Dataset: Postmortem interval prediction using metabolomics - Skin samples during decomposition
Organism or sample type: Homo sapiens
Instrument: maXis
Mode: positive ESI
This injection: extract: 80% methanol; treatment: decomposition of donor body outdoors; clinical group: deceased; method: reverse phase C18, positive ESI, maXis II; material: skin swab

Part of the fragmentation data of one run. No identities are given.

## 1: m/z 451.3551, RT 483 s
95.0850: 203
109.1017: 271
187.1474: 686
189.1578: 319
201.1632: 295
203.1815: 433
213.1643: 208
261.1926: 208
315.1834: 249
451.3497: 999

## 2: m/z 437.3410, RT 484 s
173.0898: 17
187.1383: 18
189.1612: 33
213.1062: 16
213.1306: 22
299.2198: 18
349.2406: 16
419.3345: 20
435.3162: 21
437.3378: 999

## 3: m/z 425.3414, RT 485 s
97.0623: 200
119.0904: 151
161.0974: 165
163.1497: 154
180.9798: 221
180.9991: 167
267.1418: 165
297.2700: 186
423.2617: 310
425.3472: 999

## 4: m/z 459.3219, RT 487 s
165.0860: 168
173.1374: 378
203.1064: 233
203.1553: 217
243.1886: 150
275.2375: 197
439.3666: 787
440.3348: 181
440.3635: 186
457.3703: 999

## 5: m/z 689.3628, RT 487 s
117.0981: 176
175.1374: 204
214.9948: 244
233.0286: 143
233.1681: 159
423.1871: 227
480.2613: 148
497.2780: 244
687.4800: 152
689.3645: 999

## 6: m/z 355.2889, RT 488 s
121.0665: 944
125.0812: 780
135.0978: 835
171.1163: 821
179.1750: 999
233.2152: 738
301.2854: 629
313.2892: 657
331.3033: 766
353.3283: 958

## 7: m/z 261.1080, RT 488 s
134.8951: 26
158.4451: 24
199.5098: 24
261.1064: 999

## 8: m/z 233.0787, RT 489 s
144.5503: 43
233.0789: 999

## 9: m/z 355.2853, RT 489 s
111.1178: 235
139.1002: 167
163.0963: 164
173.1319: 194
293.9997: 126
313.2660: 112
331.2583: 184
331.3072: 331
333.2995: 75
355.2801: 999

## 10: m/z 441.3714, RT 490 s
126.0725: 70
159.1097: 63
248.2411: 52
267.2055: 62
287.2407: 112
404.3685: 55
424.4171: 65
439.3058: 53
439.3531: 82
441.3669: 999

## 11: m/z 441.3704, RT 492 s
97.1063: 520
147.0018: 590
177.1566: 620
189.0150: 610
198.1389: 679
261.1728: 520
345.2744: 580
379.3355: 570
405.4060: 690
439.3487: 999

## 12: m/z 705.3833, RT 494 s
184.0728: 999
233.1716: 169
301.1554: 130
365.1342: 296
411.2808: 124
469.1382: 124
563.4559: 132
702.4972: 146
703.5160: 351
703.5931: 205

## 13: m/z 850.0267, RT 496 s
177.1750: 250
193.0869: 213
269.1510: 213
431.9589: 287
479.9890: 270
675.9947: 258
706.4350: 205
807.9818: 999
808.9832: 581
809.0344: 213

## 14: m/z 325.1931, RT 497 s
307.2409: 106
309.2195: 89
323.2751: 137
325.1959: 999

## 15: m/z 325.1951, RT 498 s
107.0900: 999
185.1046: 155
189.1248: 591
213.0273: 478
213.1319: 605
249.2570: 563
269.1474: 675

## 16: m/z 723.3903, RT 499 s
91.0443: 195
95.0551: 184
123.1232: 184
216.0714: 164
397.3968: 195
407.3180: 218
519.2527: 164
621.3264: 289
667.2603: 207
723.3811: 999

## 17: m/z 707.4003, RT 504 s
115.0755: 32
117.0933: 55
184.0751: 24
291.2209: 28
337.1039: 162
338.1113: 39
377.1933: 30
577.2644: 27
651.3299: 54
707.3983: 999

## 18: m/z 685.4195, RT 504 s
177.0176: 345
221.0084: 347
223.0238: 333
249.0031: 515
267.0120: 365
295.0062: 999
313.0219: 472
369.0861: 321
425.1418: 419
481.2093: 470

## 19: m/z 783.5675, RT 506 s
117.0906: 164
175.1328: 188
184.0731: 999
185.0773: 316
216.0580: 177
291.2062: 166
393.2614: 281
393.3065: 168
413.2640: 223
414.2745: 263

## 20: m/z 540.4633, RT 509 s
142.0924: 113
157.0811: 102
161.0948: 100
172.0923: 103
299.2912: 110
522.4299: 122
522.4727: 125
524.4531: 102
538.3657: 113
540.4576: 999

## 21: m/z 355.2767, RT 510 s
107.0454: 749
111.1007: 875
247.2424: 781
274.1880: 999
277.2140: 828
336.1273: 578
353.1586: 812
353.2998: 422

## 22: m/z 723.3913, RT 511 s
411.3661: 34
437.1880: 41
465.2143: 33
521.2657: 40
555.1614: 35
555.2009: 77
611.2660: 82
667.3273: 119
721.4948: 31
723.3887: 999

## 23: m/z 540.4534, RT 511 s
105.0627: 98
128.1046: 102
156.1004: 119
257.1022: 83
282.2787: 142
522.1711: 137
522.3925: 152
522.4512: 161
537.5430: 115
540.4547: 999

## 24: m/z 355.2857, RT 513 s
81.0891: 268
86.0646: 611
139.1156: 999
171.0613: 954
217.1881: 492
222.0387: 731
239.1692: 954
353.0981: 552
353.2826: 611
353.3274: 566

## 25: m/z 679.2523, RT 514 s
176.1419: 106
204.1475: 145
337.0865: 240
337.1092: 405
338.1082: 162
351.2109: 128
365.1327: 999
366.1444: 229
385.2000: 100
677.4503: 132

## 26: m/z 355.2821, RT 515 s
136.1176: 88
269.2245: 77
336.2110: 64
352.2178: 64
353.2856: 68
355.2786: 999

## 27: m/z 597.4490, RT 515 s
188.1509: 96
232.1925: 99
240.0879: 109
411.3562: 102
423.3142: 97
423.3592: 999
424.3720: 139
425.3318: 137
594.5271: 140
594.5858: 112

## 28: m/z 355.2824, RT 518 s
222.0461: 129
223.0553: 119
230.1662: 94
270.2619: 72
280.1520: 94
285.2459: 149
297.2568: 68
310.2756: 113
337.2409: 90
355.2820: 999

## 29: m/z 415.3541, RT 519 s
81.0634: 224
107.0898: 293
139.1508: 203
179.1235: 224
205.1645: 217
369.3445: 768
398.3776: 262
413.3411: 224
413.3748: 259
415.3504: 999

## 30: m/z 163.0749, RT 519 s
105.0399: 217
163.0748: 999

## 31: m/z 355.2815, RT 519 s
179.0719: 90
181.1970: 64
183.1199: 203
184.0781: 159
185.1880: 52
222.0569: 110
279.1930: 125
353.2764: 327
355.2808: 999

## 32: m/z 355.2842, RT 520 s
134.0602: 41
177.1583: 90
181.1815: 90
198.1349: 131
314.2789: 48
315.3097: 110
353.2328: 108
353.2883: 92
353.3242: 44
355.2849: 999

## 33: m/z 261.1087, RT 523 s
244.0471: 999

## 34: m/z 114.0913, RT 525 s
113.0697: 124
114.0927: 999

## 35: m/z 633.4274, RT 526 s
163.1462: 701
200.1008: 769
225.0508: 689
231.2080: 769
233.1166: 999
255.2090: 872
303.1962: 884
317.1570: 780
353.1533: 712
631.4368: 918

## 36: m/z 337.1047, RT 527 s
165.1564: 8
193.1298: 18
195.1702: 22
231.1090: 19
244.8448: 8
321.2269: 26
321.3145: 38
335.1287: 22
337.1047: 999

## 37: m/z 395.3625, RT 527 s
125.1356: 243
165.1688: 258
173.1362: 571
183.1196: 258
191.1791: 240
285.2819: 273
338.3462: 262
393.3045: 402
393.3453: 424
395.3642: 999

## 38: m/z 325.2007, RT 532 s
151.9050: 246
184.2123: 725
191.1311: 780
231.2784: 246
267.1193: 999
291.1995: 794
323.1533: 876
323.1935: 589

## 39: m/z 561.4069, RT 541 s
94.0691: 220
109.1024: 178
179.1803: 386
185.1487: 318
251.1244: 178
262.2589: 242
275.1216: 197
389.2590: 216
559.3694: 189
561.4116: 999

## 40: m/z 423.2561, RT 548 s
162.9823: 227
180.9364: 143
180.9873: 999
189.1344: 174
237.0513: 143
239.2324: 165
245.1814: 143
341.2497: 190
365.1344: 176
407.3549: 145

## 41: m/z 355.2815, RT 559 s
239.9726: 51
265.2574: 167
293.1953: 164
295.1935: 113
298.2919: 187
306.2366: 51
343.6512: 54
350.8493: 54
352.1639: 59
355.2775: 999

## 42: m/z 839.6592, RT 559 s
175.1239: 63
204.0076: 36
227.1469: 39
227.1999: 73
266.0479: 35
309.2768: 46
349.2556: 49
680.6144: 91
758.5835: 38
839.6580: 999

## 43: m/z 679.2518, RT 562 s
283.2663: 70
337.0584: 58
337.1060: 657
365.1373: 999
366.0632: 78
366.1253: 225
367.1450: 67
663.5196: 56
677.4829: 81
677.5401: 104

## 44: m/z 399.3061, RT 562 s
100.8604: 202
123.0786: 130
145.0952: 163
161.0989: 190
201.1565: 157
271.0917: 133
299.1557: 103
397.2939: 154
397.3415: 990
399.3093: 999

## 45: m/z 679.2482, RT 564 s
337.1004: 388
338.1066: 89
365.1324: 999
366.1371: 256
389.3252: 44
397.2703: 47
536.4894: 46
676.6055: 53
677.4417: 56
677.5234: 216

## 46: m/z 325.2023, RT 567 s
137.0985: 999
243.8795: 560
279.9082: 484
307.2461: 605
321.1711: 166

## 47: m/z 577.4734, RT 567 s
192.9695: 161
237.1844: 156
278.2478: 146
295.2889: 128
312.2199: 126
320.2140: 128
321.2321: 214
560.5064: 138
575.4423: 206
577.4718: 999

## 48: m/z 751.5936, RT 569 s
147.1035: 40
189.1614: 36
228.1894: 44
283.2658: 57
309.2763: 45
337.1057: 36
365.1289: 42
572.4962: 40
748.6790: 47
751.5986: 999

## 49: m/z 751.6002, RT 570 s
227.2035: 43
262.2528: 106
283.2586: 62
309.2950: 34
453.3224: 31
490.3353: 35
572.5383: 32
749.5274: 35
749.5695: 42
751.6059: 999

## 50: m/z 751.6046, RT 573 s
208.1304: 31
283.2812: 35
284.2769: 45
399.2939: 32
487.9133: 31
711.9412: 32
748.5021: 34
749.4840: 33
749.5386: 32
751.6071: 999

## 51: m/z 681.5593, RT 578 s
263.2260: 33
337.1052: 190
338.0530: 34
365.1364: 624
366.0537: 34
366.1372: 81
367.1494: 33
425.2919: 35
679.5486: 38
681.5602: 999

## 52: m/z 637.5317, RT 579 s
121.1031: 82
237.1458: 60
337.0859: 86
340.2752: 86
354.2948: 91
443.3380: 72
618.4979: 76
635.4984: 60
635.5509: 93
637.5336: 999

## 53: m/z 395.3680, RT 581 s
97.0624: 235
105.0738: 262
120.0898: 311
168.0970: 280
195.1225: 311
227.1588: 249
255.2165: 333
287.2906: 235
337.1104: 311
395.3717: 999

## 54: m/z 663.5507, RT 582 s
111.1190: 107
229.1379: 113
243.0984: 111
246.1395: 107
297.1496: 137
337.1078: 113
633.3881: 124
661.4639: 347
661.5332: 196
663.5496: 999

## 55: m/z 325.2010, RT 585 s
91.0583: 212
144.9187: 76
158.0749: 250
220.8518: 169
233.8984: 127
325.2048: 999

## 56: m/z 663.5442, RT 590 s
95.0738: 42
101.0849: 32
167.1345: 29
323.3415: 28
332.1950: 33
338.0744: 29
397.3216: 33
407.3148: 41
661.4766: 49
663.5466: 999

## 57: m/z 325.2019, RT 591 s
135.9778: 310
166.9216: 310
190.8940: 620
231.9161: 723
233.8902: 551
266.1576: 310
279.9080: 999

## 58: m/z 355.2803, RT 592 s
152.1872: 31
155.0621: 31
355.2762: 999

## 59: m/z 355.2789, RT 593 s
218.9199: 64
223.0695: 60
250.1852: 58
293.0758: 54
353.1555: 106
353.2616: 90
355.2784: 999

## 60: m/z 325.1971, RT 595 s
78.9298: 35
125.1308: 148
158.9421: 58
186.2192: 113
225.1241: 62
240.9020: 33
259.8908: 47
265.1465: 95
269.0882: 142
325.1983: 999

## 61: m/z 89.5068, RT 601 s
86.9789: 90
87.0032: 999
87.9955: 78
